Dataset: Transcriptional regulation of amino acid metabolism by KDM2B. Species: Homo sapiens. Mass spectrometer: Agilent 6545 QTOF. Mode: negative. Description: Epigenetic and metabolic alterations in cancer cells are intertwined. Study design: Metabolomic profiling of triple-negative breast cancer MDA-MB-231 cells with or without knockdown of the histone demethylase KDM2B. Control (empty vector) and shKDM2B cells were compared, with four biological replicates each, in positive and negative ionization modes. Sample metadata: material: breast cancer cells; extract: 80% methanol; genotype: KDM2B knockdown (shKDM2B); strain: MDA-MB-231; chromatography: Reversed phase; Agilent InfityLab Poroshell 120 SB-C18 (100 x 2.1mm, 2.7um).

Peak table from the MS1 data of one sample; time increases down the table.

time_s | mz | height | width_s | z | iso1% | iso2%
538 | 222.0769 | 3.7e4 | 8 | - | - | -
539 | 256.1551 | 6.7e4 | 4 | - | - | -
540 | 274.1124 | 1.8e5 | 4 | - | - | -
541 | 642.7850 | 3.5e5 | 4 | 2 | 59 | -
541 | 137.0232 | 2.3e5 | 6 | - | - | -
541 | 479.1971 | 1.9e5 | 5 | 1 | 25 | -
541 | 321.0176 | 4.6e4 | 16 | - | - | -
541 | 462.1920 | 4.1e4 | 7 | 1 | 23 | -
541 | 350.0517 | 3.7e4 | 72 | - | - | -
542 | 98.9476 | 4.3e4 | 96 | - | - | -
544 | 372.1563 | 6.1e4 | 14 | - | - | -
544 | 321.0569 | 5.4e4 | 5 | - | - | -
544 | 534.2930 | 4.7e4 | 4 | 1 | 38 | -
545 | 315.1447 | 9.7e4 | 15 | 1 | 17 | -
545 | 660.3048 | 5.9e4 | 4 | 1 | 32 | -
546 | 697.3439 | 6.4e4 | 5 | 2 | 82 | -
546 | 245.1029 | 5.2e4 | 31 | - | - | -
546 | 526.7218 | 5.1e4 | 3 | 2 | 76 | -
547 | 712.3098 | 1.6e5 | 4 | 2 | 83 | -
547 | 573.1166 | 2.8e5 | 4 | 1 | 28 | 13
548 | 616.2418 | 2.1e5 | 6 | 2 | 61 | -
548 | 342.2395 | 2.5e5 | 4 | 1 | 17 | -
548 | 289.1019 | 1.4e5 | 4 | 1 | 16 | -
548 | 381.0193 | 6.9e4 | 56 | - | - | -
548 | 191.0340 | 4.9e4 | 15 | - | - | -
549 | 307.0411 | 3.2e5 | 94 | - | - | -
549 | 560.2335 | 2.6e5 | 4 | 2 | 57 | -
549 | 247.0004 | 2.0e5 | 84 | - | - | -
549 | 206.0326 | 4.1e4 | 102 | - | - | -
550 | 478.2433 | 6.1e4 | 4 | - | - | -
550 | 189.0180 | 5.2e4 | 22 | - | - | -
550 | 1078.0461 | 1.5e5 | 4 | 1 | 71 | 14
550 | 231.0867 | 1.0e5 | 5 | - | - | -
550 | 1079.5501 | 5.3e4 | 5 | - | - | -
551 | 283.0210 | 4.9e4 | 90 | - | - | -
551 | 710.3216 | 4.3e4 | 4 | 1 | 34 | -
552 | 289.1291 | 4.9e4 | 5 | - | - | -
553 | 934.1468 | 6.1e4 | 5 | 3 | 137 | -
553 | 321.0176 | 5.3e4 | 10 | - | - | -
554 | 513.1558 | 3.6e5 | 5 | 1 | 26 | 4
554 | 100.0753 | 6.5e4 | 5 | - | - | -
555 | 192.0481 | 1.9e5 | 6 | - | - | -
555 | 415.0745 | 7.5e4 | 5 | 1 | 21 | -
555 | 401.0787 | 7.1e4 | 6 | 1 | 19 | -
555 | 173.0810 | 1.4e5 | 23 | - | - | -
555 | 438.1345 | 6.6e4 | 6 | 1 | 18 | -
555 | 335.1077 | 6.1e4 | 7 | 1 | 24 | -
555 | 143.0701 | 4.5e4 | 26 | - | - | -
555 | 142.0498 | 4.3e4 | 6 | - | - | -
556 | 796.3189 | 5.8e4 | 5 | - | - | -
556 | 256.1551 | 5.8e4 | 7 | - | - | -
556 | 795.3181 | 1.4e5 | 5 | 2 | 69 | -
556 | 779.4325 | 7.8e4 | 5 | 1 | 44 | 13
557 | 601.2986 | 3.8e4 | 4 | 1 | 47 | -
557 | 379.5880 | 1.0e5 | 4 | - | - | -
557 | 408.1242 | 4.2e4 | 4 | - | - | -
557 | 551.7224 | 3.7e4 | 7 | 1 | 33 | -
558 | 259.1184 | 5.5e4 | 25 | - | - | -
558 | 321.0570 | 5.3e4 | 5 | - | - | -
558 | 781.1605 | 4.9e4 | 4 | 1 | 33 | 17
558 | 283.0006 | 4.9e4 | 9 | - | - | -
558 | 171.1017 | 4.0e4 | 15 | - | - | -
559 | 351.0086 | 7.5e4 | 39 | - | - | -
559 | 235.0407 | 5.7e4 | 11 | - | - | -
560 | 334.9974 | 6.9e4 | 63 | - | - | -
561 | 179.0342 | 4.8e4 | 10 | - | - | -
563 | 209.0034 | 1.4e5 | 103 | - | - | -
563 | 176.9972 | 1.3e5 | 110 | - | - | -
563 | 419.0895 | 1.0e5 | 8 | 1 | 26 | -
563 | 317.0063 | 7.7e4 | 202 | - | - | -
563 | 258.1707 | 7.2e4 | 4 | - | - | -
563 | 754.8526 | 6.4e4 | 4 | 2 | 76 | -
563 | 409.0614 | 5.0e4 | 7 | - | - | -
563 | 235.0227 | 4.5e4 | 3 | - | - | -
563 | 365.0248 | 4.4e4 | 41 | - | - | -
564 | 703.2107 | 1.1e5 | 4 | 1 | 40 | 13
564 | 273.1248 | 9.2e4 | 5 | - | - | -
564 | 659.2235 | 8.0e4 | 4 | 1 | 31 | -
564 | 752.3846 | 4.9e4 | 3 | 2 | 74 | -
564 | 413.1364 | 4.7e4 | 4 | - | - | -
564 | 377.0973 | 3.9e4 | 4 | - | - | -
565 | 343.1397 | 3.1e5 | 3 | 1 | 19 | -
565 | 730.7977 | 5.1e4 | 5 | 2 | 78 | -
565 | 447.2619 | 4.2e4 | 4 | 1 | 38 | -
565 | 400.1640 | 3.8e4 | 4 | - | - | -
566 | 479.1600 | 1.6e5 | 5 | 1 | 28 | -
566 | 493.2675 | 1.0e5 | 5 | 1 | 31 | -
566 | 283.0212 | 5.4e4 | 7 | - | - | -
566 | 356.2553 | 4.3e4 | 4 | 1 | 24 | -
567 | 293.0067 | 6.1e4 | 54 | - | - | -
568 | 406.1983 | 3.9e4 | 4 | - | - | -
568 | 1051.5295 | 1.8e5 | 4 | 2 | 115 | -
568 | 200.1283 | 1.5e5 | 6 | - | - | -
568 | 315.1446 | 6.9e4 | 6 | 1 | 17 | -
570 | 609.2604 | 3.2e5 | 3 | 2 | 67 | -
570 | 276.9918 | 2.8e5 | 146 | - | - | -
570 | 228.9899 | 1.4e5 | 96 | - | - | -
571 | 596.2688 | 3.7e4 | 5 | 2 | 76 | -
572 | 412.1880 | 6.2e4 | 4 | - | - | -
572 | 189.0179 | 5.9e4 | 10 | - | - | -
